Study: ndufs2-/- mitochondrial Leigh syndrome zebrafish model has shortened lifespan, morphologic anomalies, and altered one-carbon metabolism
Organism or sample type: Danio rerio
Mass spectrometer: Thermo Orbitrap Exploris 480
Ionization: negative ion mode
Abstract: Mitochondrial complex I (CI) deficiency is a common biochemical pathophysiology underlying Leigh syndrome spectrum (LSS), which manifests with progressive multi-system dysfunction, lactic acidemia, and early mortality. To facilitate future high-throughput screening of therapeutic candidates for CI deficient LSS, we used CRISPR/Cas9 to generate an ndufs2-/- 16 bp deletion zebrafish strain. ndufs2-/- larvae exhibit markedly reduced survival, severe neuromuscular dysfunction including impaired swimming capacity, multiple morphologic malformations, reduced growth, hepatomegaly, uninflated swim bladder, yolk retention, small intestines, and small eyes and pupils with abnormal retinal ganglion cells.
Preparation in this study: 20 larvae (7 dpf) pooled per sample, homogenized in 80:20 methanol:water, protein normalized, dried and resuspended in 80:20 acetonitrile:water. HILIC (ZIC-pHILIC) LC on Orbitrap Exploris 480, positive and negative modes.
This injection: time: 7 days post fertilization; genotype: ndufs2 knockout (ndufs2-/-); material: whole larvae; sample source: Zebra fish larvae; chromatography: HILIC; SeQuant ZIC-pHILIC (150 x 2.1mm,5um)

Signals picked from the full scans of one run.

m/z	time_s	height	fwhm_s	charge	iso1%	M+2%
204.904	38	3.1e5	14	-	-	-
88.988	38	3.0e5	17	-	-	-
164.896	38	2.7e5	16	-	-	-
95.980	38	2.1e5	13	-	-	-
198.906	38	1.9e5	14	-	-	-
236.871	38	1.5e5	12	-	-	-
176.984	39	2.8e5	13	-	-	-
110.940	39	2.4e5	19	-	-	-
248.055	39	1.7e5	11	-	-	-
100.986	39	1.6e5	13	-	-	-
141.017	41	9.0e5	16	-	-	-
136.943	41	8.4e5	43	-	-	-
232.979	41	2.6e5	13	-	-	-
98.025	41	2.6e5	19	-	-	-
276.932	41	2.0e5	13	-	-	-
116.026	41	2.0e5	16	-	-	-
138.020	41	1.9e5	17	-	-	-
231.996	41	1.8e5	11	-	-	-
99.957	41	1.8e5	10	-	-	-
166.055	42	1.8e6	15	1	5	4
154.948	42	1.1e6	11	-	-	-
149.992	42	8.7e5	11	-	-	-
189.985	42	6.8e5	11	-	-	-
168.003	42	6.7e5	13	-	-	-
246.058	42	5.9e5	13	-	-	-
173.958	42	4.8e5	11	-	-	-
160.936	42	4.3e5	16	-	-	-
165.966	42	3.4e5	13	-	-	-
156.991	42	3.4e5	15	-	-	-
121.030	42	3.3e5	19	-	-	-
210.014	42	3.3e5	11	-	-	-
174.955	42	3.2e5	9	-	-	-
192.998	42	3.2e5	9	-	-	-
174.947	42	3.0e5	13	-	-	-
294.984	42	3.0e5	10	-	-	-
339.098	42	2.9e5	9	-	-	-
207.951	42	2.8e5	10	-	-	-
106.987	42	2.5e5	11	-	-	-
208.073	42	2.5e5	16	-	-	-
232.925	42	2.4e5	11	-	-	-
316.966	42	2.2e5	10	-	-	-
254.962	42	1.8e5	10	-	-	-
155.947	42	1.8e5	9	-	-	-
112.016	42	1.7e5	16	-	-	-
121.944	42	1.5e5	13	-	-	-
155.002	44	1.7e6	15	-	-	-
92.928	44	1.1e6	15	-	-	-
185.969	44	8.4e5	13	-	-	-
94.925	44	7.7e5	11	-	-	-
279.010	44	7.0e5	10	-	-	-
253.087	44	5.6e5	11	-	-	-
205.959	44	4.8e5	13	-	-	-
119.947	44	4.1e5	13	-	-	-
169.099	44	4.0e5	16	-	-	-
430.010	44	3.3e5	9	-	-	-
300.992	44	3.1e5	11	-	-	-
196.065	44	3.0e5	13	-	-	-
102.020	44	2.8e5	19	-	-	-
201.943	44	2.5e5	11	-	-	-
247.970	44	2.5e5	10	-	-	-
99.007	44	2.5e5	15	-	-	-
187.966	44	2.4e5	11	-	-	-
198.955	44	1.6e5	13	-	-	-
181.010	44	1.6e5	10	-	-	-
145.051	44	1.5e5	15	-	-	-
215.964	44	1.5e5	9	-	-	-
98.967	45	6.5e5	16	-	-	-
124.002	45	4.0e5	11	-	-	-
108.902	45	4.0e5	11	-	-	-
171.030	45	3.1e5	20	-	-	-
113.000	45	2.9e5	17	-	-	-
208.935	45	2.5e5	15	-	-	-
330.920	45	2.3e5	13	-	-	-
145.062	45	2.3e5	15	-	-	-
110.899	45	2.2e5	11	-	-	-
138.988	45	1.9e5	9	-	-	-
211.993	45	1.7e5	7	-	-	-
130.015	45	1.6e5	11	-	-	-
492.875	45	1.5e5	7	-	-	-
340.203	46	1.9e6	6	1	25	-
312.172	46	1.5e6	6	-	-	-
139.938	46	5.1e5	25	-	-	-
146.046	46	5.0e5	17	-	-	-
114.934	46	5.0e5	23	-	-	-
389.291	46	3.6e5	4	-	-	-
248.582	46	3.2e5	16	-	-	-
95.025	46	2.2e5	11	-	-	-
252.074	46	2.1e5	13	-	-	-
126.905	46	1.5e5	15	-	-	-
89.025	48	2.1e6	23	-	-	-
865.504	48	1.4e6	11	1	49	-
117.929	48	1.3e6	17	-	-	-
136.965	48	6.0e5	20	-	-	-
769.531	48	5.9e5	9	-	-	-
298.157	48	4.7e5	4	-	-	-
88.004	48	4.4e5	32	-	-	-
159.030	48	3.7e5	17	-	-	-
118.927	48	3.6e5	16	-	-	-
127.004	48	2.4e5	7	-	-	-
138.941	48	2.3e5	14	-	-	-
170.997	48	2.2e5	14	-	-	-
104.036	48	2.1e5	17	-	-	-
465.305	49	1.9e6	7	1	26	-
678.298	49	1.6e6	11	-	-	-
603.477	49	1.4e6	19	1	47	46
666.061	49	1.0e6	9	-	-	-
669.298	49	9.2e5	10	-	-	-
631.508	49	9.2e5	11	-	-	-
653.302	49	8.3e5	11	-	-	-
481.300	49	8.0e5	11	-	-	-
457.227	49	6.2e5	11	-	-	-
779.519	49	5.6e5	13	-	-	-
365.228	49	5.6e5	9	-	-	-
421.227	49	5.4e5	7	-	-	-
579.511	49	5.0e5	9	-	-	-
129.056	49	4.1e5	20	-	-	-
425.258	49	2.4e5	10	-	-	-
421.310	51	2.0e6	14	-	-	-
610.506	51	1.6e6	23	-	-	-
572.482	51	1.5e6	7	1	42	29
590.493	51	1.3e6	7	1	41	46
417.211	51	1.0e6	11	-	-	-
260.129	51	7.8e5	20	-	-	-
367.358	51	7.1e5	24	-	-	-
337.206	51	6.8e5	17	-	-	-
610.498	51	6.6e5	7	-	-	-
326.185	51	6.2e5	9	-	-	-
353.216	51	6.0e5	23	-	-	-
311.163	51	6.0e5	6	-	-	-
423.128	51	5.9e5	14	-	-	-
311.174	51	5.6e5	9	-	-	-
554.516	51	5.5e5	9	-	-	-
597.522	51	5.4e5	16	-	-	-
283.259	51	5.2e5	11	-	-	-
332.676	51	5.1e5	14	-	-	-
80.975	51	4.6e5	19	-	-	-
313.079	51	4.4e5	11	-	-	-
321.211	51	4.2e5	10	-	-	-
367.252	51	3.1e5	7	-	-	-
129.007	51	2.9e5	16	-	-	-
695.313	52	1.4e6	10	1	37	-
834.510	52	1.4e6	9	1	63	-
638.537	52	1.3e6	24	-	-	-
850.561	52	9.9e5	10	-	-	-
383.354	52	8.0e5	10	-	-	-
800.565	52	6.7e5	46	-	-	-
875.593	52	5.9e5	30	-	-	-
400.316	52	5.0e5	9	-	-	-
462.326	52	4.3e5	10	-	-	-
307.195	52	4.3e5	16	-	-	-
473.283	52	4.3e5	10	-	-	-
404.302	52	4.1e5	13	-	-	-
733.504	52	4.0e5	7	-	-	-
149.995	52	3.8e5	23	-	-	-
799.551	52	3.8e5	11	-	-	-
135.020	52	3.6e5	21	-	-	-
449.174	52	3.2e5	7	-	-	-
261.127	52	3.2e5	6	-	-	-
797.535	52	3.0e5	9	-	-	-
305.216	52	2.7e5	20	-	-	-
788.525	54	2.2e6	13	1	41	-
412.253	54	2.2e6	16	-	-	-
745.504	54	2.0e6	9	-	-	-
736.494	54	2.0e6	9	-	-	-
720.499	54	1.9e6	13	1	41	-
716.525	54	1.8e6	14	-	-	-
864.576	54	1.7e6	13	1	82	-
738.510	54	1.7e6	13	-	-	-
83.058	54	1.6e6	14	-	-	-
761.535	54	1.6e6	16	1	46	-
428.339	54	1.6e6	13	1	34	-
434.238	54	1.5e6	16	-	-	-
767.544	54	1.5e6	6	1	49	-
840.533	54	1.4e6	14	1	67	38
722.515	54	1.3e6	13	1	62	-
627.521	54	1.1e6	17	1	44	-
355.322	54	1.1e6	9	-	-	-
269.249	54	1.0e6	40	-	-	-
803.584	54	9.3e5	9	-	-	-
390.269	54	9.1e5	16	-	-	-
239.060	54	8.7e5	16	-	-	-
397.227	54	8.6e5	9	-	-	-
673.266	54	8.1e5	11	-	-	-
84.724	54	8.1e5	17	-	-	-
778.516	54	8.1e5	24	-	-	-
679.301	54	7.8e5	11	-	-	-
714.509	54	7.7e5	7	-	-	-
605.407	54	7.6e5	13	-	-	-
299.160	54	7.5e5	16	-	-	-
750.545	54	7.2e5	16	-	-	-
87.838	54	7.1e5	7	-	-	-
337.185	54	7.0e5	17	-	-	-
740.525	54	7.0e5	42	-	-	-
777.528	54	7.0e5	7	-	-	-
655.553	54	6.7e5	29	-	-	-
416.285	54	6.5e5	7	-	-	-
751.549	54	6.3e5	9	-	-	-
760.530	54	6.3e5	14	-	-	-
735.982	54	6.1e5	23	-	-	-
820.573	54	5.2e5	16	-	-	-
